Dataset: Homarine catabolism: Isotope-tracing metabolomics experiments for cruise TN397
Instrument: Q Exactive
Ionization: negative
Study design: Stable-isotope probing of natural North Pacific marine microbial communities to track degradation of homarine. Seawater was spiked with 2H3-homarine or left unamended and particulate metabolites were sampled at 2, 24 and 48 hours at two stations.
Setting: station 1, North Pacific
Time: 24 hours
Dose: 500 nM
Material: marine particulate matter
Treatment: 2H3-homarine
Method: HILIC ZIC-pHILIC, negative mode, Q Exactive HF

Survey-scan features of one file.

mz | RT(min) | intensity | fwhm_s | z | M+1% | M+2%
123.0190 | 8.27 | 5.4e4 | 9 | - | - | -
262.7388 | 8.28 | 1.3e5 | 18 | - | - | -
117.0911 | 8.28 | 9.8e4 | 10 | - | - | -
96.9838 | 8.30 | 1.3e5 | 48 | - | - | -
93.0335 | 8.32 | 3.8e5 | 259 | - | - | -
61.0040 | 8.32 | 1.2e5 | 33 | - | - | -
171.1384 | 8.32 | 8.5e4 | 21 | - | - | -
332.8598 | 8.32 | 8.2e4 | 27 | - | - | -
137.0460 | 8.32 | 8.0e4 | 13 | - | - | -
135.0303 | 8.32 | 5.7e4 | 8 | - | - | -
330.8619 | 8.33 | 7.7e4 | 38 | - | - | -
80.0107 | 8.33 | 5.5e4 | 18 | - | - | -
199.1702 | 8.33 | 4.3e4 | 8 | - | - | -
138.0301 | 8.35 | 9.7e4 | 24 | - | - | -
85.0396 | 8.35 | 5.9e4 | 33 | - | - | -
303.6815 | 8.38 | 9.6e4 | 56 | - | - | -
95.9750 | 8.38 | 7.4e4 | 39 | - | - | -
123.0667 | 8.40 | 6.2e4 | 18 | - | - | -
94.0036 | 8.40 | 5.8e4 | 7 | - | - | -
61.9982 | 8.41 | 1.3e5 | 38 | - | - | -
61.0271 | 8.41 | 1.0e5 | 8 | - | - | -
112.0394 | 8.41 | 6.0e4 | 22 | - | - | -
99.0553 | 8.41 | 5.1e4 | 5 | - | - | -
214.0805 | 8.43 | 1.1e5 | 29 | - | - | -
225.0892 | 8.43 | 9.0e4 | 17 | - | - | -
154.0866 | 8.43 | 5.8e4 | 9 | - | - | -
73.0158 | 8.44 | 1.0e5 | 29 | - | - | -
84.0273 | 8.44 | 8.5e4 | 19 | - | - | -
179.0569 | 8.44 | 7.4e4 | 47 | - | - | -
155.0355 | 8.44 | 6.1e4 | 32 | - | - | -
149.0824 | 8.44 | 4.6e4 | 10 | - | - | -
61.0362 | 8.46 | 1.1e5 | 9 | - | - | -
78.9657 | 8.46 | 9.0e4 | 24 | - | - | -
101.0346 | 8.46 | 5.9e4 | 31 | - | - | -
119.0354 | 8.46 | 5.0e4 | 6 | - | - | -
174.9062 | 8.47 | 1.1e5 | 22 | - | - | -
255.8819 | 8.47 | 1.0e5 | 43 | - | - | -
188.0930 | 8.47 | 6.5e4 | 83 | - | - | -
176.0825 | 8.47 | 5.6e4 | 9 | - | - | -
210.0783 | 8.47 | 5.2e4 | 8 | - | - | -
90.9702 | 8.49 | 1.9e5 | 86 | - | - | -
165.0775 | 8.49 | 9.9e4 | 30 | - | - | -
116.9275 | 8.49 | 9.9e4 | 46 | - | - | -
216.0890 | 8.49 | 8.6e4 | 23 | - | - | -
80.8773 | 8.49 | 8.2e4 | 5 | - | - | -
150.0301 | 8.49 | 7.8e4 | 50 | - | - | -
151.0617 | 8.49 | 6.9e4 | 7 | - | - | -
156.0559 | 8.49 | 6.7e4 | 41 | - | - | -
228.0888 | 8.49 | 5.5e4 | 7 | - | - | -
211.9117 | 8.49 | 5.3e4 | 5 | - | - | -
137.0542 | 8.49 | 4.7e4 | 8 | - | - | -
74.9927 | 8.50 | 1.6e5 | 50 | - | - | -
176.9042 | 8.50 | 1.2e5 | 31 | - | - | -
135.9701 | 8.50 | 6.2e4 | 49 | - | - | -
80.9538 | 8.50 | 6.2e4 | 5 | - | - | -
100.0029 | 8.50 | 5.1e4 | 18 | - | - | -
124.0464 | 8.50 | 4.8e4 | 10 | - | - | -
160.0622 | 8.52 | 1.4e5 | 9 | - | - | -
135.0555 | 8.52 | 1.2e5 | 6 | - | - | -
133.0591 | 8.52 | 9.2e4 | 43 | - | - | -
142.0403 | 8.52 | 7.5e4 | 5 | - | - | -
151.0506 | 8.52 | 7.3e4 | 12 | - | - | -
165.0187 | 8.52 | 7.2e4 | 29 | - | - | -
183.0672 | 8.52 | 6.9e4 | 9 | - | - | -
174.0667 | 8.52 | 6.7e4 | 18 | - | - | -
98.9658 | 8.53 | 4.5e5 | 91 | - | - | -
110.0349 | 8.53 | 3.8e5 | 50 | - | - | -
117.0196 | 8.53 | 8.2e4 | 12 | - | - | -
164.0822 | 8.53 | 6.1e4 | 23 | - | - | -
129.0296 | 8.53 | 4.3e4 | 6 | - | - | -
79.0290 | 8.53 | 4.3e4 | 4 | - | - | -
151.0392 | 8.55 | 5.0e4 | 6 | - | - | -
94.0036 | 8.55 | 4.9e4 | 7 | - | - | -
136.9905 | 8.55 | 4.7e4 | 7 | - | - | -
128.0344 | 8.56 | 1.6e5 | 18 | - | - | -
129.0548 | 8.56 | 6.5e4 | 13 | - | - | -
61.0011 | 8.58 | 4.1e5 | 7 | - | - | -
147.0301 | 8.58 | 5.5e4 | 32 | - | - | -
88.9869 | 8.58 | 4.6e4 | 6 | - | - | -
83.0433 | 8.58 | 4.6e4 | 9 | - | - | -
115.0754 | 8.59 | 3.6e5 | 449 | - | - | -
136.0395 | 8.59 | 8.8e4 | 11 | - | - | -
149.0824 | 8.59 | 4.5e4 | 15 | - | - | -
117.0448 | 8.61 | 7.0e4 | 36 | - | - | -
158.0716 | 8.61 | 5.4e4 | 8 | - | - | -
239.1058 | 8.61 | 4.6e4 | 20 | - | - | -
114.9353 | 8.62 | 4.7e4 | 17 | - | - | -
200.0938 | 8.64 | 1.1e5 | 31 | - | - | -
188.0574 | 8.64 | 5.6e4 | 6 | - | - | -
201.0891 | 8.64 | 5.5e4 | 18 | - | - | -
143.0355 | 8.64 | 5.2e4 | 35 | - | - | -
191.0934 | 8.65 | 6.1e4 | 26 | - | - | -
98.0237 | 8.68 | 2.5e5 | 49 | - | - | -
161.0460 | 8.68 | 1.4e5 | 46 | - | - | -
202.0732 | 8.68 | 1.2e5 | 18 | - | - | -
96.0080 | 8.68 | 1.0e5 | 50 | - | - | -
120.0193 | 8.68 | 9.9e4 | 13 | - | - | -
61.0269 | 8.68 | 8.9e4 | 12 | - | - | -
139.0504 | 8.68 | 8.6e4 | 14 | - | - | -
204.0886 | 8.68 | 8.0e4 | 34 | - | - | -
126.0299 | 8.68 | 5.6e4 | 40 | - | - | -
116.0707 | 8.70 | 7.8e4 | 27 | - | - | -
178.0616 | 8.70 | 5.6e4 | 56 | - | - | -
154.0866 | 8.70 | 4.8e4 | 26 | - | - | -
256.8791 | 8.72 | 4.1e4 | 17 | - | - | -
88.9869 | 8.76 | 6.4e4 | 39 | - | - | -
74.9608 | 8.76 | 5.6e4 | 7 | - | - | -
114.0550 | 8.76 | 3.9e4 | 7 | - | - | -
135.0303 | 8.78 | 8.2e4 | 26 | - | - | -
183.9511 | 8.78 | 5.0e4 | 18 | - | - | -
108.0192 | 8.79 | 2.4e5 | 23 | - | - | -
180.0521 | 8.79 | 1.9e5 | 13 | - | - | -
198.0782 | 8.79 | 1.5e5 | 29 | - | - | -
190.0730 | 8.79 | 1.1e5 | 21 | - | - | -
201.0778 | 8.79 | 8.9e4 | 39 | - | - | -
185.0827 | 8.79 | 8.7e4 | 45 | - | - | -
191.0570 | 8.79 | 8.0e4 | 18 | - | - | -
166.0616 | 8.79 | 7.6e4 | 21 | - | - | -
148.0621 | 8.79 | 6.8e4 | 34 | - | - | -
110.0237 | 8.79 | 6.5e4 | 14 | - | - | -
188.0574 | 8.79 | 6.2e4 | 18 | - | - | -
186.0435 | 8.79 | 5.5e4 | 12 | - | - | -
79.0290 | 8.79 | 4.6e4 | 18 | - | - | -
157.0114 | 8.79 | 4.2e4 | 17 | - | - | -
136.8766 | 8.81 | 8.2e4 | 37 | - | - | -
222.9701 | 8.81 | 3.9e4 | 8 | - | - | -
214.0810 | 8.82 | 1.0e5 | 16 | - | - | -
182.9296 | 8.82 | 1.0e5 | 20 | - | - | -
184.9268 | 8.82 | 6.2e4 | 14 | - | - | -
71.0127 | 8.84 | 7.6e4 | 29 | - | - | -
115.0291 | 8.85 | 4.7e4 | 18 | - | - | -
96.0193 | 8.85 | 4.2e4 | 45 | - | - | -
157.9075 | 8.87 | 2.0e5 | 37 | - | - | -
112.0142 | 8.87 | 7.5e4 | 16 | - | - | -
167.8361 | 8.87 | 5.8e4 | 24 | - | - | -
82.9598 | 8.87 | 4.8e4 | 24 | - | - | -
132.8669 | 8.89 | 7.4e4 | 69 | - | - | -
178.0365 | 8.89 | 7.3e4 | 20 | - | - | -
137.0460 | 8.89 | 6.8e4 | 41 | - | - | -
109.0509 | 8.89 | 5.3e4 | 36 | - | - | -
93.0276 | 8.89 | 5.1e4 | 22 | - | - | -
155.9104 | 8.90 | 2.6e5 | 31 | - | - | -
61.0361 | 8.90 | 1.0e5 | 24 | - | - | -
159.9047 | 8.90 | 6.4e4 | 18 | - | - | -
199.0619 | 8.90 | 3.9e4 | 7 | - | - | -
74.9608 | 8.92 | 5.5e4 | 31 | - | - | -
171.1384 | 8.92 | 5.1e4 | 34 | - | - | -
108.9364 | 8.92 | 4.4e4 | 12 | - | - | -
93.0195 | 8.93 | 7.1e4 | 16 | - | - | -
226.9257 | 8.93 | 4.0e4 | 7 | - | - | -
68.0243 | 8.95 | 6.4e4 | 19 | - | - | -
169.8334 | 8.95 | 6.1e4 | 21 | - | - | -
96.9207 | 8.95 | 5.0e4 | 16 | - | - | -
128.0093 | 8.95 | 4.7e4 | 12 | - | - | -
61.9982 | 8.96 | 9.8e4 | 33 | - | - | -
101.0233 | 8.96 | 8.6e4 | 15 | - | - | -
170.9962 | 8.96 | 7.8e4 | 27 | - | - | -
100.0029 | 8.96 | 6.4e4 | 21 | - | - | -
135.8938 | 8.96 | 6.1e4 | 45 | - | - | -
158.0717 | 8.96 | 5.9e4 | 9 | - | - | -
203.0934 | 8.96 | 4.8e4 | 7 | - | - | -
290.0071 | 8.96 | 4.5e4 | 5 | - | - | -
183.9511 | 8.98 | 4.9e4 | 20 | - | - | -
93.0447 | 8.99 | 4.6e4 | 21 | - | - | -
130.9563 | 9.01 | 3.7e5 | 31 | - | - | -
244.0827 | 9.01 | 2.1e5 | 20 | - | - | -
136.8907 | 9.01 | 1.6e5 | 47 | - | - | -
123.0666 | 9.01 | 7.2e4 | 32 | - | - | -
242.1040 | 9.01 | 5.4e4 | 28 | - | - | -
61.0175 | 9.03 | 3.4e5 | 15 | - | - | -
328.1687 | 9.03 | 6.1e4 | 15 | - | - | -
79.9562 | 9.03 | 4.0e4 | 4 | - | - | -
132.9534 | 9.04 | 1.5e5 | 23 | - | - | -
117.0911 | 9.04 | 5.7e4 | 34 | - | - | -
165.0187 | 9.04 | 4.1e4 | 13 | - | - | -
84.0192 | 9.06 | 1.6e5 | 36 | - | - | -
286.9121 | 9.06 | 1.4e5 | 25 | - | - | -
133.0146 | 9.06 | 9.4e4 | 11 | - | - | -
138.8744 | 9.06 | 9.2e4 | 33 | - | - | -
211.9311 | 9.06 | 6.1e4 | 12 | - | - | -
270.1119 | 9.06 | 4.6e4 | 10 | - | - | -
61.0368 | 9.06 | 4.5e4 | 7 | - | - | -
124.0506 | 9.07 | 2.9e5 | 35 | - | - | -
146.0544 | 9.07 | 6.0e4 | 19 | - | - | -
191.0933 | 9.07 | 6.0e4 | 25 | - | - | -
132.0193 | 9.07 | 6.0e4 | 6 | - | - | -
188.0154 | 9.07 | 4.8e4 | 13 | - | - | -
119.0354 | 9.07 | 4.6e4 | 19 | - | - | -
239.1400 | 9.07 | 4.2e4 | 9 | - | - | -
176.0227 | 9.07 | 4.0e4 | 9 | - | - | -
185.9490 | 9.07 | 3.9e4 | 50 | - | - | -
186.0182 | 9.09 | 1.6e5 | 12 | - | - | -
330.9193 | 9.09 | 1.4e5 | 31 | - | - | -
314.9057 | 9.09 | 5.9e4 | 16 | - | - | -
331.9186 | 9.09 | 4.0e4 | 6 | - | - | -
210.9314 | 9.10 | 4.4e5 | 30 | - | - | -
232.9246 | 9.10 | 7.9e4 | 27 | - | - | -
134.8827 | 9.10 | 4.6e4 | 10 | - | - | -
154.9466 | 9.10 | 4.2e4 | 29 | - | - | -
209.9339 | 9.12 | 1.1e5 | 21 | - | - | -
288.9092 | 9.12 | 6.7e4 | 29 | - | - | -
332.9163 | 9.12 | 6.0e4 | 21 | - | - | -
128.8912 | 9.14 | 4.3e5 | 17 | - | - | -
312.9087 | 9.14 | 7.4e4 | 34 | - | - | -
96.9209 | 9.14 | 6.5e4 | 10 | - | - | -
329.9230 | 9.14 | 4.4e4 | 28 | - | - | -
247.0608 | 9.15 | 7.2e4 | 55 | - | - | -
183.0671 | 9.15 | 5.2e4 | 19 | - | - | -
66.0085 | 9.17 | 2.9e5 | 11 | - | - | -
149.0461 | 9.17 | 1.5e5 | 5 | - | - | -
84.0192 | 9.17 | 1.5e5 | 11 | - | - | -
172.0277 | 9.17 | 1.4e5 | 4 | - | - | -
173.0826 | 9.17 | 1.4e5 | 14 | - | - | -
135.0667 | 9.17 | 1.2e5 | 8 | - | - | -
172.0622 | 9.17 | 1.2e5 | 12 | - | - | -
184.0623 | 9.17 | 1.1e5 | 7 | - | - | -
202.0731 | 9.17 | 1.0e5 | 5 | - | - | -
80.0243 | 9.17 | 9.8e4 | 14 | - | - | -
123.0190 | 9.17 | 9.7e4 | 15 | - | - | -
108.0556 | 9.17 | 9.7e4 | 12 | - | - | -
162.0778 | 9.17 | 9.2e4 | 7 | - | - | -
156.0559 | 9.17 | 8.2e4 | 5 | - | - | -
210.0783 | 9.17 | 7.0e4 | 46 | - | - | -
174.0248 | 9.17 | 6.8e4 | 9 | - | - | -
164.0459 | 9.17 | 6.5e4 | 8 | - | - | -
137.0460 | 9.17 | 5.7e4 | 8 | - | - | -
84.0273 | 9.17 | 5.3e4 | 56 | - | - | -
176.0572 | 9.17 | 5.3e4 | 5 | - | - | -
160.0276 | 9.17 | 4.9e4 | 16 | - | - | -
191.0569 | 9.17 | 4.5e4 | 9 | - | - | -
76.9868 | 9.18 | 2.5e5 | 4 | - | - | -
90.0087 | 9.18 | 2.2e5 | 27 | - | - | -
97.0396 | 9.18 | 1.5e5 | 11 | - | - | -
146.0545 | 9.18 | 5.9e4 | 42 | - | - | -
195.0439 | 9.18 | 5.0e4 | 19 | - | - | -
61.0018 | 9.20 | 1.8e5 | 5 | - | - | -
116.0343 | 9.21 | 3.9e4 | 14 | - | - | -
196.0646 | 9.23 | 1.8e5 | 85 | - | - | -
96.9207 | 9.23 | 7.2e4 | 9 | - | - | -
158.0464 | 9.23 | 6.3e4 | 12 | - | - | -
188.0573 | 9.23 | 4.3e4 | 12 | - | - | -
115.0291 | 9.23 | 4.1e4 | 19 | - | - | -
129.0548 | 9.23 | 4.1e4 | 21 | - | - | -
92.0324 | 9.23 | 4.0e4 | 29 | - | - | -
169.0513 | 9.23 | 3.9e4 | 12 | - | - | -
258.9211 | 9.24 | 5.8e4 | 22 | - | - | -
412.1478 | 9.29 | 4.0e4 | 10 | - | - | -
248.0535 | 9.31 | 2.5e5 | 132 | - | - | -
61.1154 | 9.31 | 1.2e5 | 26 | - | - | -
134.8642 | 9.32 | 5.3e4 | 8 | - | - | -
108.9364 | 9.34 | 4.6e4 | 23 | - | - | -
61.0015 | 9.35 | 1.6e5 | 6 | - | - | -
61.0174 | 9.37 | 2.8e5 | 8 | - | - | -
119.0605 | 9.37 | 5.6e4 | 27 | - | - | -
167.8360 | 9.37 | 4.7e4 | 12 | - | - | -
248.7666 | 9.37 | 4.5e4 | 5 | - | - | -
61.0360 | 9.38 | 5.8e4 | 20 | - | - | -
61.0270 | 9.40 | 5.4e4 | 9 | - | - | -
215.0095 | 9.40 | 4.8e4 | 25 | - | - | -
80.9640 | 9.41 | 3.6e5 | 42 | - | - | -
158.0716 | 9.41 | 4.3e4 | 30 | - | - | -
112.0394 | 9.41 | 3.9e4 | 6 | - | - | -
122.0350 | 9.43 | 2.8e5 | 13 | - | - | -
118.0400 | 9.43 | 2.7e5 | 17 | - | - | -
99.0188 | 9.43 | 1.2e5 | 7 | - | - | -
198.0782 | 9.43 | 9.7e4 | 41 | - | - | -
179.0570 | 9.43 | 5.7e4 | 4 | - | - | -
109.0509 | 9.43 | 4.4e4 | 5 | - | - | -
92.9588 | 9.44 | 6.8e4 | 79 | - | - | -
186.0435 | 9.44 | 6.7e4 | 6 | - | - | -
117.0195 | 9.44 | 5.8e4 | 7 | - | - | -
259.9364 | 9.44 | 5.4e4 | 30 | - | - | -
132.0194 | 9.44 | 5.0e4 | 10 | - | - | -
131.0008 | 9.44 | 4.6e4 | 8 | - | - | -
148.0620 | 9.44 | 4.2e4 | 7 | - | - | -
178.0616 | 9.44 | 4.0e4 | 6 | - | - | -
258.9212 | 9.46 | 4.6e4 | 10 | - | - | -
99.0188 | 9.47 | 1.1e5 | 15 | - | - | -
228.0887 | 9.47 | 3.9e4 | 14 | - | - | -
96.9210 | 9.52 | 7.6e4 | 43 | - | - | -
114.0550 | 9.52 | 4.0e4 | 18 | - | - | -
94.9240 | 9.55 | 3.7e5 | 77 | - | - | -
110.9250 | 9.55 | 1.6e5 | 19 | - | - | -
78.9177 | 9.57 | 4.3e5 | 18 | - | - | -
257.9392 | 9.60 | 1.5e5 | 28 | - | - | -
194.8036 | 9.60 | 6.0e4 | 16 | - | - | -
94.0036 | 9.60 | 5.7e4 | 19 | - | - | -
195.0439 | 9.60 | 4.5e4 | 17 | - | - | -
183.9511 | 9.60 | 4.2e4 | 14 | - | - | -
160.0276 | 9.60 | 4.0e4 | 25 | - | - | -
155.0012 | 9.64 | 2.0e5 | 63 | - | - | -
61.0175 | 9.69 | 1.6e5 | 13 | - | - | -
61.0166 | 9.70 | 3.8e5 | 6 | - | - | -
97.0183 | 9.70 | 4.5e4 | 23 | - | - | -
115.0292 | 9.70 | 4.1e4 | 16 | - | - | -
201.0778 | 9.70 | 3.9e4 | 18 | - | - | -
93.0083 | 9.72 | 2.7e5 | 15 | - | - | -
99.0188 | 9.72 | 1.1e5 | 8 | - | - | -
151.0617 | 9.72 | 4.2e4 | 22 | - | - | -
121.0509 | 9.74 | 2.9e5 | 15 | - | - | -
118.0400 | 9.74 | 2.5e5 | 7 | - | - | -
90.0087 | 9.74 | 2.4e5 | 5 | - | - | -
76.9869 | 9.74 | 1.7e5 | 6 | - | - | -
89.0134 | 9.74 | 1.4e5 | 6 | - | - | -
225.0892 | 9.74 | 6.1e4 | 14 | - | - | -
142.0402 | 9.74 | 4.8e4 | 12 | - | - | -
213.0891 | 9.74 | 4.7e4 | 45 | - | - | -
179.0569 | 9.74 | 4.5e4 | 10 | - | - | -
117.0194 | 9.74 | 4.5e4 | 21 | - | - | -
188.0574 | 9.74 | 4.4e4 | 13 | - | - | -
80.0243 | 9.75 | 9.1e4 | 18 | - | - | -
137.0460 | 9.77 | 4.5e4 | 8 | - | - | -
78.9177 | 9.86 | 3.4e5 | 18 | - | - | -
187.0973 | 9.86 | 4.3e4 | 12 | - | - | -
244.0827 | 9.92 | 2.4e5 | 13 | - | - | -
99.0187 | 9.92 | 8.8e4 | 7 | - | - | -
196.8013 | 9.92 | 4.3e4 | 29 | - | - | -
61.0363 | 9.94 | 3.9e4 | 20 | - | - | -
99.0188 | 10.01 | 9.0e4 | 8 | - | - | -
210.0783 | 10.01 | 3.8e4 | 37 | - | - | -
76.9869 | 10.04 | 1.2e5 | 6 | - | - | -
156.0407 | 10.04 | 3.9e4 | 14 | - | - | -
623.9964 | 10.04 | 3.8e4 | 10 | - | - | -
94.0036 | 10.04 | 3.8e4 | 28 | - | - | -
289.0700 | 10.06 | 1.7e5 | 13 | - | - | -
166.0624 | 10.06 | 3.9e4 | 27 | - | - | -
162.0956 | 10.07 | 2.2e5 | 11 | - | - | -
291.0669 | 10.07 | 6.2e4 | 12 | - | - | -
214.0815 | 10.07 | 4.2e4 | 20 | - | - | -
105.0183 | 10.10 | 5.6e4 | 13 | - | - | -
61.0166 | 10.14 | 1.7e5 | 6 | - | - | -
61.0008 | 10.14 | 1.4e5 | 20 | - | - | -
78.9177 | 10.15 | 2.2e5 | 24 | - | - | -
183.0671 | 10.15 | 4.8e4 | 29 | - | - | -
131.0008 | 10.23 | 4.5e4 | 25 | - | - | -
99.0188 | 10.26 | 8.4e4 | 12 | - | - | -
94.9240 | 10.32 | 3.6e5 | 20 | - | - | -
61.0167 | 10.35 | 2.0e5 | 6 | - | - | -
123.9483 | 10.37 | 2.0e5 | 33 | - | - | -
96.9182 | 10.37 | 5.9e4 | 7 | - | - | -
61.9980 | 10.37 | 4.3e4 | 7 | - | - | -
154.0171 | 10.41 | 1.3e5 | 17 | - | - | -
99.0187 | 10.43 | 8.7e4 | 12 | - | - | -
250.0490 | 10.43 | 6.8e4 | 94 | - | - | -
96.9210 | 10.46 | 7.8e4 | 28 | - | - | -
327.1203 | 10.46 | 4.2e4 | 11 | - | - | -
438.4854 | 10.49 | 4.6e4 | 13 | - | - | -
94.9240 | 10.52 | 3.4e5 | 6 | - | - | -
156.0560 | 10.52 | 4.5e4 | 12 | - | - | -
143.0355 | 10.52 | 4.0e4 | 9 | - | - | -
99.0188 | 10.58 | 6.6e4 | 10 | - | - | -
167.0204 | 10.60 | 3.5e5 | 12 | - | - | -
695.9997 | 10.60 | 4.7e4 | 22 | - | - | -
625.9937 | 10.60 | 4.7e4 | 31 | - | - | -
146.9662 | 10.61 | 5.2e4 | 27 | - | - | -
245.0433 | 10.63 | 2.0e5 | 10 | - | - | -
125.9454 | 10.64 | 2.6e5 | 34 | - | - | -
164.0829 | 10.64 | 4.4e4 | 12 | - | - | -
499.6571 | 10.64 | 4.0e4 | 42 | - | - | -
110.9158 | 10.66 | 7.9e4 | 34 | - | - | -
498.3259 | 10.66 | 5.3e4 | 16 | - | - | -
119.0895 | 10.66 | 4.9e4 | 9 | - | - | -
730.0033 | 10.66 | 3.9e4 | 24 | - | - | -
110.9250 | 10.68 | 3.0e5 | 19 | - | - | -
135.0289 | 10.68 | 2.1e5 | 14 | - | - | -
381.4880 | 10.68 | 5.5e4 | 16 | - | - | -
145.0689 | 10.69 | 8.2e4 | 9 | - | - | -
61.0011 | 10.69 | 7.7e4 | 22 | - | - | -
488.4929 | 10.69 | 7.6e4 | 30 | - | - | -
621.0013 | 10.69 | 4.6e4 | 13 | - | - | -
623.9967 | 10.71 | 1.1e5 | 16 | - | - | -
542.4953 | 10.71 | 4.9e4 | 23 | - | - | -
595.4984 | 10.72 | 8.1e4 | 12 | - | - | -
99.0188 | 10.72 | 5.9e4 | 7 | - | - | -
411.9836 | 10.74 | 8.8e4 | 34 | - | - | -
694.0021 | 10.74 | 5.2e4 | 10 | - | - | -
836.6753 | 10.74 | 4.4e4 | 22 | - | - | -
144.9691 | 10.75 | 3.9e5 | 37 | - | - | -
123.9483 | 10.75 | 3.0e5 | 26 | - | - | -
303.9800 | 10.75 | 2.6e5 | 35 | - | - | -
329.4832 | 10.75 | 1.9e5 | 32 | - | - | -
91.9656 | 10.75 | 1.5e5 | 40 | - | - | -
517.9901 | 10.75 | 8.6e4 | 33 | 1 | 43 | -
491.4888 | 10.75 | 7.3e4 | 17 | 1 | 48 | -
693.3355 | 10.75 | 5.2e4 | 10 | - | - | -
203.0560 | 10.75 | 4.5e4 | 10 | - | - | -
732.0007 | 10.75 | 4.0e4 | 10 | - | - | -
125.9454 | 10.77 | 3.1e5 | 12 | - | - | -
462.9901 | 10.77 | 2.4e5 | 40 | - | - | -
108.9188 | 10.77 | 2.2e5 | 39 | - | - | -
330.4817 | 10.77 | 2.0e5 | 25 | - | - | -
464.9870 | 10.77 | 1.8e5 | 30 | 1 | 28 | -
328.4846 | 10.77 | 1.7e5 | 34 | - | - | -
407.9893 | 10.77 | 1.4e5 | 21 | - | - | -
289.0700 | 10.77 | 1.2e5 | 10 | - | - | -
331.4803 | 10.77 | 1.1e5 | 23 | - | - | -
127.9424 | 10.77 | 1.1e5 | 30 | - | - | -
838.0067 | 10.77 | 9.7e4 | 11 | 1 | 42 | 54
383.4849 | 10.77 | 8.8e4 | 25 | - | - | -
382.4861 | 10.77 | 8.5e4 | 18 | - | - | -
